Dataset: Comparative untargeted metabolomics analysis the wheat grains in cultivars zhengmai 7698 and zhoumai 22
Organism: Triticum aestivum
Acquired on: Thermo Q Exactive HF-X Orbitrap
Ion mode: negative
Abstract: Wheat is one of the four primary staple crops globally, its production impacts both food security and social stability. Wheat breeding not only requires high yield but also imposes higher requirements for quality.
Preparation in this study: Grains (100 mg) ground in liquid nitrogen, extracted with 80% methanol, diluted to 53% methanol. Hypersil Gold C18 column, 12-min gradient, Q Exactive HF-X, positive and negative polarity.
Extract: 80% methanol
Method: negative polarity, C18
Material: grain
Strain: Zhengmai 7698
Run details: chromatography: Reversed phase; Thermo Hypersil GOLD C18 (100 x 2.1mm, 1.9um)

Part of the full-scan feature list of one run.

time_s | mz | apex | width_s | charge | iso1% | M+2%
351 | 413.0427 | 2.5e6 | 6 | - | - | -
351 | 861.2472 | 2.3e6 | 4 | - | - | -
351 | 169.0864 | 1.8e6 | 4 | - | - | -
351 | 311.0926 | 1.3e6 | 3 | - | - | -
351 | 296.9809 | 1.1e6 | 15 | - | - | -
351 | 271.0008 | 4.5e6 | 42 | - | - | -
351 | 315.0274 | 2.8e6 | 37 | - | - | -
351 | 407.2659 | 2.6e6 | 26 | - | - | -
351 | 179.0118 | 2.1e6 | 49 | - | - | -
351 | 347.0330 | 2.0e6 | 37 | - | - | -
351 | 259.0196 | 1.9e6 | 33 | - | - | -
352 | 239.0900 | 3.3e6 | 4 | - | - | -
352 | 411.2008 | 2.8e6 | 17 | - | - | -
352 | 319.0385 | 2.4e6 | 25 | - | - | -
352 | 173.0021 | 2.3e6 | 51 | - | - | -
352 | 229.1081 | 1.7e6 | 5 | - | - | -
352 | 341.1097 | 1.5e6 | 4 | - | - | -
352 | 725.3988 | 1.1e6 | 5 | - | - | -
352 | 214.9933 | 7.0e6 | 40 | - | - | -
352 | 224.9957 | 6.7e6 | 22 | - | - | -
352 | 231.0049 | 5.9e6 | 25 | - | - | -
352 | 265.0104 | 3.7e6 | 49 | - | - | -
352 | 277.0102 | 3.6e6 | 47 | - | - | -
352 | 304.9856 | 3.5e6 | 58 | - | - | -
352 | 217.1443 | 2.6e6 | 5 | - | - | -
352 | 297.0166 | 2.6e6 | 49 | - | - | -
352 | 439.2920 | 1.9e6 | 5 | - | - | -
352 | 367.0394 | 1.7e6 | 33 | - | - | -
352 | 291.0261 | 1.4e6 | 25 | - | - | -
352 | 201.0136 | 1.3e6 | 11 | - | - | -
352 | 137.0010 | 1.2e6 | 3 | - | - | -
353 | 267.1240 | 3.9e6 | 5 | - | - | -
353 | 176.9967 | 3.6e6 | 24 | - | - | -
353 | 253.1446 | 3.0e6 | 8 | - | - | -
353 | 289.1061 | 2.2e6 | 8 | - | - | -
353 | 769.3871 | 1.9e6 | 5 | - | - | -
353 | 143.0704 | 1.5e6 | 2 | - | - | -
353 | 224.9791 | 1.4e6 | 5 | - | - | -
353 | 237.0351 | 1.2e6 | 9 | - | - | -
353 | 515.0360 | 1.1e6 | 5 | - | - | -
354 | 537.3293 | 5.2e6 | 18 | - | - | -
354 | 205.0086 | 4.0e6 | 32 | - | - | -
354 | 373.1871 | 3.5e6 | 5 | - | - | -
354 | 379.2128 | 2.9e6 | 5 | - | - | -
354 | 269.1396 | 1.9e6 | 5 | - | - | -
354 | 223.1338 | 1.8e6 | 4 | - | - | -
354 | 454.9978 | 1.2e6 | 14 | - | - | -
354 | 245.0034 | 5.3e6 | 29 | - | - | -
354 | 365.0239 | 4.1e6 | 38 | - | - | -
354 | 173.1176 | 3.7e6 | 5 | - | - | -
354 | 261.0157 | 2.9e6 | 43 | - | - | -
354 | 515.2864 | 1.7e6 | 15 | - | - | -
354 | 214.1446 | 1.7e6 | 2 | - | - | -
354 | 433.2451 | 1.6e6 | 22 | - | - | -
354 | 379.1614 | 1.6e6 | 3 | - | - | -
354 | 273.1710 | 1.5e6 | 8 | - | - | -
354 | 393.1914 | 1.4e6 | 7 | - | - | -
354 | 400.9884 | 1.4e6 | 8 | - | - | -
354 | 455.2273 | 1.2e6 | 9 | - | - | -
354 | 187.0178 | 1.2e6 | 25 | - | - | -
354 | 221.6197 | 1.1e6 | 7 | - | - | -
355 | 262.9763 | 8.0e6 | 4 | - | - | -
355 | 351.0083 | 7.5e6 | 37 | - | - | -
355 | 307.0014 | 7.0e6 | 49 | - | - | -
355 | 387.2393 | 6.4e6 | 19 | 1 | 25 | -
355 | 196.9837 | 6.1e6 | 5 | - | - | -
355 | 383.0145 | 6.0e6 | 42 | - | - | -
355 | 368.9988 | 6.0e6 | 45 | - | - | -
355 | 337.0294 | 5.9e6 | 26 | - | - | -
355 | 333.0177 | 5.3e6 | 38 | - | - | -
355 | 341.1022 | 5.1e6 | 4 | - | - | -
355 | 212.9984 | 5.0e6 | 19 | - | - | -
355 | 353.0241 | 4.5e6 | 34 | - | - | -
355 | 166.9920 | 4.2e6 | 30 | - | - | -
355 | 525.1981 | 3.5e6 | 4 | - | - | -
355 | 413.0248 | 3.4e6 | 51 | - | - | -
355 | 241.1080 | 3.2e6 | 4 | - | - | -
355 | 285.0165 | 3.0e6 | 44 | - | - | -
355 | 683.3869 | 2.4e6 | 6 | - | - | -
355 | 457.2428 | 2.1e6 | 11 | - | - | -
355 | 235.0193 | 1.8e6 | 30 | - | - | -
355 | 267.0259 | 1.6e6 | 31 | - | - | -
355 | 709.4016 | 1.5e6 | 6 | - | - | -
355 | 161.0014 | 1.5e6 | 34 | - | - | -
355 | 417.2499 | 1.4e6 | 12 | - | - | -
355 | 465.0386 | 1.3e6 | 16 | - | - | -
355 | 320.9818 | 1.3e6 | 25 | - | - | -
355 | 236.9954 | 7.3e6 | 25 | - | - | -
355 | 208.9839 | 5.3e6 | 10 | - | - | -
355 | 607.3346 | 5.3e6 | 7 | 1 | 32 | -
355 | 336.9925 | 5.1e6 | 46 | - | - | -
355 | 562.3320 | 3.4e6 | 11 | - | - | -
355 | 277.1082 | 3.4e6 | 5 | - | - | -
355 | 251.0112 | 3.0e6 | 29 | - | - | -
355 | 190.9279 | 3.0e6 | 45 | - | - | -
355 | 675.3221 | 2.8e6 | 6 | - | - | -
355 | 352.9861 | 2.7e6 | 69 | - | - | -
355 | 399.1088 | 2.4e6 | 5 | - | - | -
355 | 237.0150 | 1.9e6 | 39 | - | - | -
355 | 381.2286 | 1.8e6 | 4 | - | - | -
355 | 483.0278 | 1.7e6 | 70 | - | - | -
355 | 203.0127 | 1.5e6 | 37 | - | - | -
355 | 279.0259 | 1.4e6 | 35 | - | - | -
355 | 146.9377 | 1.3e6 | 14 | - | - | -
355 | 539.3448 | 1.1e6 | 4 | - | - | -
356 | 283.0011 | 5.8e6 | 51 | - | - | -
356 | 219.0045 | 3.9e6 | 25 | - | - | -
356 | 199.0972 | 3.3e6 | 4 | - | - | -
356 | 221.0792 | 2.6e6 | 4 | - | - | -
356 | 155.1069 | 1.8e6 | 3 | - | - | -
356 | 631.3320 | 1.6e6 | 3 | - | - | -
356 | 459.0475 | 1.6e6 | 22 | - | - | -
356 | 487.0042 | 1.5e6 | 16 | - | - | -
356 | 245.0206 | 1.4e6 | 20 | - | - | -
356 | 225.0150 | 1.4e6 | 16 | - | - | -
356 | 279.0064 | 6.2e6 | 42 | - | - | -
356 | 344.9810 | 1.5e6 | 17 | - | - | -
357 | 419.2656 | 7.7e6 | 11 | 1 | 24 | -
357 | 751.3769 | 7.0e6 | 9 | 1 | 42 | -
357 | 286.9768 | 2.4e6 | 6 | - | - | -
357 | 465.2708 | 1.8e6 | 8 | - | - | -
357 | 351.0449 | 1.8e6 | 26 | - | - | -
357 | 379.0395 | 1.6e6 | 29 | - | - | -
357 | 505.0329 | 1.6e6 | 25 | - | - | -
357 | 272.9803 | 1.4e6 | 12 | - | - | -
357 | 409.1854 | 1.2e6 | 5 | - | - | -
358 | 567.3393 | 6.8e6 | 6 | 1 | 28 | -
358 | 705.3712 | 6.8e6 | 8 | 1 | 31 | -
358 | 707.3868 | 6.6e6 | 10 | 1 | 37 | -
358 | 216.9889 | 5.8e6 | 31 | - | - | -
358 | 397.0302 | 3.0e6 | 41 | - | - | -
358 | 463.2189 | 2.7e6 | 5 | - | - | -
358 | 477.0378 | 2.2e6 | 46 | - | - | -
358 | 217.0503 | 2.2e6 | 3 | - | - | -
358 | 293.0220 | 1.9e6 | 37 | - | - | -
358 | 501.0185 | 1.8e6 | 67 | - | - | -
358 | 773.3590 | 1.8e6 | 7 | - | - | -
358 | 729.3687 | 1.6e6 | 4 | - | - | -
358 | 227.1288 | 1.6e6 | 5 | - | - | -
358 | 771.3438 | 1.5e6 | 5 | - | - | -
358 | 455.0340 | 1.5e6 | 69 | - | - | -
358 | 433.0318 | 1.4e6 | 28 | - | - | -
358 | 533.0267 | 1.4e6 | 5 | - | - | -
358 | 749.3613 | 7.3e6 | 8 | 1 | 40 | -
358 | 260.9965 | 4.7e6 | 29 | - | - | -
358 | 341.1972 | 4.5e6 | 17 | - | - | -
358 | 587.3058 | 3.9e6 | 12 | 1 | 32 | -
358 | 146.9866 | 3.8e6 | 68 | - | - | -
358 | 565.3234 | 3.1e6 | 12 | - | - | -
358 | 213.1129 | 2.9e6 | 4 | - | - | -
358 | 363.1453 | 1.9e6 | 7 | - | - | -
358 | 427.0404 | 1.8e6 | 39 | - | - | -
358 | 585.2904 | 1.8e6 | 13 | - | - | -
358 | 727.3519 | 1.3e6 | 5 | - | - | -
359 | 243.0054 | 3.1e6 | 38 | - | - | -
359 | 151.1120 | 2.6e6 | 4 | - | - | -
359 | 213.0742 | 2.3e6 | 3 | - | - | -
359 | 213.0139 | 1.9e6 | 31 | - | - | -
359 | 301.2023 | 1.8e6 | 9 | - | - | -
359 | 339.0078 | 8.2e6 | 40 | - | - | -
359 | 269.0021 | 6.0e6 | 29 | - | - | -
359 | 222.9994 | 5.8e6 | 44 | - | - | -
359 | 431.0150 | 4.1e6 | 61 | - | - | -
359 | 263.0116 | 3.7e6 | 30 | - | - | -
360 | 206.9879 | 5.0e6 | 16 | - | - | -
360 | 238.9942 | 4.5e6 | 38 | - | - | -
360 | 311.0129 | 3.9e6 | 41 | - | - | -
360 | 369.0357 | 3.8e6 | 25 | - | - | -
360 | 293.0038 | 3.6e6 | 54 | - | - | -
360 | 605.3185 | 3.0e6 | 14 | - | - | -
360 | 281.1760 | 3.0e6 | 4 | - | - | -
360 | 223.0281 | 2.5e6 | 11 | - | - | -
360 | 174.9977 | 2.3e6 | 6 | - | - | -
361 | 248.9956 | 7.0e6 | 28 | - | - | -
361 | 232.9842 | 5.4e6 | 42 | - | - | -
361 | 324.9921 | 5.4e6 | 46 | - | - | -
361 | 359.0330 | 1.5e6 | 32 | - | - | -
361 | 369.0980 | 1.5e6 | 2 | - | - | -
361 | 345.2285 | 8.2e6 | 8 | 1 | 21 | -
361 | 201.1128 | 7.7e6 | 4 | - | - | -
361 | 303.2179 | 3.0e6 | 8 | - | - | -
361 | 384.9928 | 3.0e6 | 62 | - | - | -
361 | 249.0153 | 2.5e6 | 34 | - | - | -
361 | 236.0960 | 2.3e6 | 2 | - | - | -
361 | 299.0925 | 2.0e6 | 3 | - | - | -
361 | 413.2169 | 2.0e6 | 6 | - | - | -
362 | 254.9863 | 6.1e6 | 29 | - | - | -
362 | 487.3281 | 3.9e6 | 6 | - | - | -
362 | 591.3394 | 3.8e6 | 6 | 1 | 33 | -
362 | 437.1820 | 2.3e6 | 6 | - | - | -
362 | 275.0131 | 2.2e6 | 52 | - | - | -
362 | 235.0975 | 1.6e6 | 2 | - | - | -
362 | 242.9864 | 7.9e6 | 25 | - | - | -
362 | 545.3338 | 6.3e6 | 12 | 1 | 34 | -
362 | 294.9822 | 4.5e6 | 8 | - | - | -
362 | 429.0367 | 2.9e6 | 36 | - | - | -
362 | 372.2477 | 2.7e6 | 13 | - | - | -
362 | 445.0314 | 2.7e6 | 48 | - | - | -
362 | 659.3271 | 2.3e6 | 5 | - | - | -
362 | 615.3369 | 2.3e6 | 5 | - | - | -
